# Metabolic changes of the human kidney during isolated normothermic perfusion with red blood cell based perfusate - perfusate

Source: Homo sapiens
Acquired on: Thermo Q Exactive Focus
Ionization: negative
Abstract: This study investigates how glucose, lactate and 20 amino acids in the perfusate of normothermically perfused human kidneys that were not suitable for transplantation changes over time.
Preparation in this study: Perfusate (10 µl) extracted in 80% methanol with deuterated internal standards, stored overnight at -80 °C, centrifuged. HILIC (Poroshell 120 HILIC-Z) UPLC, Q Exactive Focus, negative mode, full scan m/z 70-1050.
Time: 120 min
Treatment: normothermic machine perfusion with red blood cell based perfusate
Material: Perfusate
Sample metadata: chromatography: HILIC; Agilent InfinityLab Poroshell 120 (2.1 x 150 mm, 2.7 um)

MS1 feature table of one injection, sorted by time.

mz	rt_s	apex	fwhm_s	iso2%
163.912	19	2.4e5	2	-
661.611	19	2.3e5	1	-
312.789	19	2.3e5	2	-
197.060	19	2.2e5	1	-
261.838	19	1.7e5	1	-
397.107	19	1.7e5	1	-
381.112	19	1.5e5	1	-
614.559	19	1.5e5	1	-
289.086	19	1.4e5	1	-
642.550	19	1.2e5	1	-
200.858	19	1.0e5	1	-
197.856	19	9.4e4	2	-
512.640	19	8.6e4	1	-
585.853	19	8.1e4	2	-
186.925	19	7.8e4	2	-
107.426	19	7.1e4	2	-
348.898	19	7.0e4	1	-
598.557	19	7.0e4	2	-
183.004	19	6.9e4	2	-
140.932	19	5.8e4	2	-
199.076	19	5.7e4	1	-
337.905	19	5.7e4	1	-
166.914	19	5.3e4	2	-
264.968	19	4.6e4	2	-
225.853	19	4.4e4	2	-
338.760	19	2.7e5	4	-
205.160	19	2.7e5	7	-
617.554	19	2.7e5	1	16
198.905	19	2.6e5	2	-
334.745	19	2.5e5	2	-
219.175	19	2.4e5	7	-
697.481	19	2.2e5	2	-
249.970	19	2.1e5	1	-
105.989	19	2.0e5	2	-
200.851	19	1.9e5	2	-
259.864	19	1.4e5	2	-
360.785	19	1.4e5	2	-
227.071	19	1.4e5	1	-
113.926	19	1.3e5	2	-
538.611	19	1.3e5	2	-
198.931	19	1.3e5	3	-
412.715	19	1.3e5	2	-
141.923	19	1.3e5	2	-
257.846	19	1.3e5	3	-
243.066	19	1.2e5	1	-
258.864	19	1.2e5	2	-
238.815	19	1.2e5	3	-
138.890	19	1.1e5	5	-
100.926	19	1.1e5	2	-
213.851	19	1.1e5	2	-
597.557	19	1.1e5	2	-
149.060	19	1.0e5	1	-
238.835	19	9.4e4	5	-
300.979	19	8.7e4	2	-
442.700	19	8.5e4	1	-
175.124	19	8.2e4	72	-
100.933	19	8.0e4	2	-
88.004	19	7.0e4	3	-
194.093	19	6.8e4	71	-
142.924	19	6.8e4	2	-
638.534	19	6.7e4	2	-
383.705	19	6.7e4	1	-
660.518	19	6.5e4	1	-
802.397	19	5.9e4	1	-
150.056	19	5.6e4	2	-
131.915	19	5.5e4	2	-
201.849	19	5.3e4	2	-
297.781	19	5.1e4	2	-
94.004	19	5.1e4	2	-
143.071	19	4.9e4	4	-
254.851	19	4.8e4	5	-
127.897	19	4.6e4	3	-
436.691	19	4.4e4	2	-
147.005	19	4.0e4	66	-
156.103	19	3.6e4	20	-
164.071	19	3.4e4	5	-
109.422	19	3.4e4	2	-
438.686	20	2.0e5	3	-
161.108	20	1.2e5	72	-
233.825	20	9.5e4	2	-
215.138	20	7.3e4	5	-
96.986	20	6.7e4	2	-
149.944	20	5.0e4	5	-
336.766	20	4.1e4	4	-
83.025	20	4.1e4	2	-
123.902	20	2.8e5	6	-
156.944	20	1.2e5	5	-
125.900	20	1.1e5	4	-
147.946	20	7.7e4	9	-
476.671	20	3.2e4	4	-
221.067	20	3.0e4	6	-
138.910	20	6.7e4	8	-
392.762	20	6.3e4	5	-
416.815	21	7.0e4	7	-
343.885	22	4.2e4	6	-
161.935	22	1.4e5	10	-
96.986	22	7.7e4	3	-
162.931	22	5.2e4	10	-
420.753	22	3.1e4	6	-
292.836	23	2.1e5	10	-
148.096	23	1.2e5	72	-
125.900	23	5.8e4	6	-
160.061	23	3.5e4	67	-
210.088	23	1.5e5	71	-
157.006	23	5.4e4	70	-
210.125	23	3.0e4	64	-
340.795	23	1.3e5	23	42
238.912	23	9.0e4	7	-
156.921	24	1.4e5	14	-
334.797	24	8.1e4	22	-
151.043	24	4.5e4	60	-
337.796	24	9.5e4	16	-
158.956	24	9.1e4	72	-
174.887	25	4.3e4	25	-
394.867	25	7.1e4	15	-
221.874	25	5.3e4	12	-
317.889	25	3.8e4	17	-
223.872	25	3.4e4	16	-
338.794	25	1.0e5	16	-
116.963	25	3.7e4	3	-
87.045	26	1.8e5	53	-
339.796	27	7.1e4	18	-
105.019	27	3.1e4	6	-
152.035	27	2.0e5	25	-
316.889	27	1.5e5	25	-
76.970	27	6.2e4	69	-
336.795	27	5.4e4	15	-
154.947	27	3.6e4	66	-
112.001	27	3.5e4	13	-
244.897	28	4.6e4	50	-
196.853	28	5.7e4	47	-
194.856	28	5.7e4	48	-
315.893	28	4.4e4	15	-
264.944	28	3.4e4	26	-
143.915	29	5.1e4	50	-
239.871	30	5.8e4	33	-
287.081	32	6.2e4	29	-
242.873	32	5.6e4	38	-
96.977	32	5.4e4	68	-
125.900	32	4.1e4	7	-
162.982	34	5.1e4	70	-
83.033	35	1.1e5	71	-
95.980	35	8.2e4	73	-
234.872	35	8.1e4	39	-
236.870	35	5.6e4	39	-
238.870	37	9.8e4	42	-
237.871	37	9.2e4	33	-
125.900	39	4.6e4	5	-
272.883	39	4.7e4	39	-
196.903	40	1.0e5	63	-
240.870	40	1.4e5	37	-
125.900	42	3.1e4	5	-
98.967	44	5.0e4	65	-
125.900	44	3.4e4	9	-
192.911	47	1.4e5	65	-
140.986	48	6.0e4	68	-
134.080	51	3.5e4	66	-
125.900	54	3.2e4	4	-
96.986	55	8.2e4	35	-
100.985	56	5.8e4	64	-
134.973	57	9.5e4	65	-
157.976	57	3.2e4	54	-
276.931	58	4.7e4	55	-
125.900	58	3.5e4	10	-
141.923	59	8.2e4	45	-
217.878	59	3.4e4	50	-
190.859	59	3.4e4	48	-
178.963	60	3.0e4	58	-
433.140	61	4.1e4	4	-
371.055	61	3.4e4	49	-
194.939	62	3.1e4	56	-
287.081	63	5.9e4	21	-
246.950	63	4.8e4	4	-
98.949	63	3.5e4	4	-
399.146	63	6.3e4	4	-
200.020	63	3.9e4	4	-
172.958	63	2.5e5	86	-
358.130	63	4.2e4	4	-
101.981	64	5.6e4	64	-
259.028	65	7.1e4	3	-
517.199	65	6.4e4	4	-
321.210	65	6.1e4	5	-
96.986	66	8.1e4	9	-
273.080	66	1.9e5	3	-
279.163	66	6.3e4	4	-
222.077	66	5.0e4	3	-
337.205	66	3.8e4	5	-
350.124	66	3.1e4	3	-
197.020	66	3.0e4	7	-
309.174	67	1.8e5	3	-
365.072	67	3.2e4	3	-
353.199	67	8.9e4	4	-
183.004	69	6.2e4	4	-
397.226	69	4.4e4	4	-
357.135	69	1.6e5	3	-
223.097	69	6.3e4	4	-
136.863	69	6.0e4	55	-
425.109	69	3.0e4	5	-
321.018	69	3.2e4	3	-
217.061	70	1.6e5	5	-
182.009	70	1.5e5	4	-
172.991	70	7.5e4	4	-
377.125	70	4.5e4	4	-
399.968	71	7.0e4	4	-
303.034	71	4.5e4	3	-
261.088	71	3.7e4	3	-
315.136	71	3.3e4	4	-
254.997	72	7.4e4	4	-
230.039	72	5.2e4	3	-
277.119	72	3.5e4	4	-
198.067	72	1.6e5	4	-
236.986	72	3.5e4	3	-
179.918	72	3.4e4	5	-
157.872	73	9.5e4	5	-
155.874	73	1.9e5	5	-
695.310	74	2.6e5	18	9
227.002	74	1.3e5	3	-
270.007	74	4.6e4	3	-
214.047	74	3.8e4	51	-
238.077	75	1.4e5	5	-
245.093	75	3.6e4	4	-
215.122	75	3.6e4	4	-
241.144	75	3.4e4	4	-
224.986	76	1.7e5	3	-
224.803	76	3.3e4	4	-
447.082	76	3.0e4	11	-
91.022	76	9.4e4	3	-
212.986	77	2.3e5	3	-
341.179	77	6.2e4	4	-
388.155	77	4.6e4	5	-
438.113	77	4.4e4	3	-
344.037	77	4.0e4	51	-
152.939	77	3.2e4	49	-
367.212	77	1.4e5	4	-
265.029	77	4.2e4	4	-
91.022	78	1.4e5	4	-
211.134	78	8.4e4	5	-
287.081	78	5.7e4	18	-
327.163	78	5.7e4	4	-
357.068	78	4.0e4	6	-
121.944	78	3.2e4	15	-
359.047	79	1.8e5	4	14
161.935	79	9.4e4	12	-
323.104	79	3.7e4	4	-
433.066	79	3.5e4	4	-
186.077	79	3.0e4	51	-
373.099	79	3.0e4	3	-
368.081	79	3.9e4	62	-
270.097	79	3.8e4	3	-
389.093	79	3.0e4	3	-
231.077	80	1.9e5	4	-
299.080	80	1.7e5	4	-
176.983	80	1.2e5	69	-
389.290	80	7.1e4	4	-
235.120	80	6.4e4	73	-
285.065	80	6.3e4	4	-
259.028	80	3.3e4	10	-
285.207	80	1.7e5	4	-
161.097	80	1.6e5	3	-
166.014	80	3.8e4	5	-
251.049	80	3.3e4	2	-
251.092	80	1.9e5	4	-
141.011	80	1.6e5	11	-
143.008	80	4.9e4	10	-
276.000	81	2.7e5	3	8
156.012	81	3.8e4	66	-
316.057	81	3.6e4	4	-
173.957	81	3.1e4	63	-
391.141	82	6.1e4	5	-
239.139	82	5.0e4	4	-
182.988	82	3.6e4	9	-
201.103	82	4.3e4	5	-
153.103	82	3.4e4	4	-
239.129	83	2.3e5	3	-
245.092	83	3.9e4	4	-
195.139	83	3.2e4	3	-
225.571	84	3.9e4	3	-
253.098	84	3.4e4	3	-
193.087	84	1.8e5	3	-
335.031	84	1.0e5	3	-
169.050	84	8.6e4	11	-
537.140	84	4.3e4	3	-
445.199	84	3.9e4	4	-
149.097	84	3.6e4	3	-
349.979	84	9.7e4	3	-
110.025	84	5.4e4	4	-
334.036	84	4.6e4	3	-
308.012	84	4.0e4	3	-
234.022	84	4.0e4	2	-
248.002	85	1.1e5	4	-
329.248	85	2.5e5	6	-
242.012	85	2.3e5	4	-
331.263	85	1.9e5	7	-
374.125	85	8.4e4	5	-
150.002	85	4.8e4	13	-
226.061	85	1.4e5	7	-
211.046	85	7.7e4	8	-
198.954	86	4.2e4	3	-
242.038	86	8.2e4	6	-
243.036	86	7.3e4	8	-
137.035	86	4.1e4	66	-
357.135	86	3.3e4	9	-
187.051	87	2.1e5	5	-
344.244	87	4.7e4	3	-
262.018	87	3.9e4	4	-
301.059	87	1.0e5	5	-
317.224	87	6.3e4	4	-
363.251	88	1.7e5	5	-
286.202	88	1.6e5	5	-
381.173	88	1.0e5	3	-
119.061	88	8.8e4	72	-
273.080	88	7.2e4	12	-
330.918	88	7.0e4	5	-
373.063	88	6.1e4	4	-
140.009	88	4.6e4	7	-
445.138	88	4.6e4	6	-
219.060	88	4.0e4	6	-
163.840	88	3.6e4	10	-
301.217	88	2.4e5	4	-
276.000	88	2.1e5	4	-
345.281	88	1.9e5	4	-
359.047	88	1.8e5	5	-
563.504	88	1.7e5	4	-
445.084	88	1.4e5	10	-
295.264	88	1.4e5	5	-
251.092	88	1.2e5	5	-
189.067	88	1.2e5	11	-
375.220	88	1.2e5	4	-
365.266	88	1.0e5	5	-
161.097	88	1.0e5	5	-
259.072	88	8.6e4	13	-
257.939	88	8.4e4	66	-
268.236	88	8.0e4	3	-
349.130	88	7.7e4	3	-
449.312	88	7.2e4	4	-
172.991	88	7.1e4	6	-
325.238	88	6.5e4	3	-
567.534	88	6.4e4	3	-
181.035	88	6.3e4	8	-
232.000	88	6.0e4	11	-
270.088	88	5.8e4	9	-
189.861	88	4.8e4	16	-
206.163	88	4.6e4	15	-
214.098	88	4.6e4	4	-
147.056	88	4.3e4	9	-
165.837	88	4.1e4	12	-
287.044	88	3.9e4	2	-
150.009	88	3.4e4	4	-
212.986	88	3.3e4	4	-
329.269	88	2.0e5	4	-
298.045	88	1.8e5	5	-
151.040	88	1.7e5	14	-
565.520	88	1.6e5	4	-
243.077	88	1.3e5	9	-
167.836	88	1.3e5	64	-
226.181	88	1.2e5	5	-
169.834	88	1.2e5	64	-
240.064	88	1.1e5	7	-
137.072	88	8.7e4	73	-
521.314	88	7.7e4	3	-
383.189	88	7.4e4	2	-
251.997	88	7.1e4	10	-
330.251	88	6.0e4	6	-
180.078	88	5.8e4	73	-
305.175	88	5.7e4	2	-
242.056	88	5.3e4	4	-
507.029	88	5.3e4	3	-
449.042	88	5.3e4	2	-
353.013	88	4.6e4	2	-
130.957	88	4.3e4	59	-
128.950	88	4.2e4	7	-
191.858	88	4.2e4	13	-
390.076	88	3.8e4	2	-
213.964	88	3.5e4	15	-
300.025	89	2.9e5	4	-
163.112	89	2.9e5	6	-
218.057	89	2.6e5	18	-
219.077	89	2.4e5	11	-
315.057	89	2.3e5	5	83
221.104	89	2.3e5	72	-
233.154	89	1.7e5	72	-
162.056	89	1.4e5	12	-
189.139	89	1.3e5	73	-
297.280	89	8.8e4	4	-
239.023	89	8.4e4	5	-
131.061	89	7.9e4	4	-
171.056	89	7.8e4	4	-
433.011	89	6.9e4	4	-
125.060	89	6.3e4	13	-
397.368	89	5.6e4	4	-
367.246	89	4.1e4	3	-
126.905	89	2.4e5	13	-
289.075	89	2.2e5	9	-
318.228	89	1.9e5	4	-
431.087	89	1.9e5	8	-
539.504	89	1.8e5	3	-
380.032	89	1.7e5	3	-
146.024	89	1.7e5	7	-
447.296	89	1.1e5	4	-
119.947	89	9.9e4	20	-
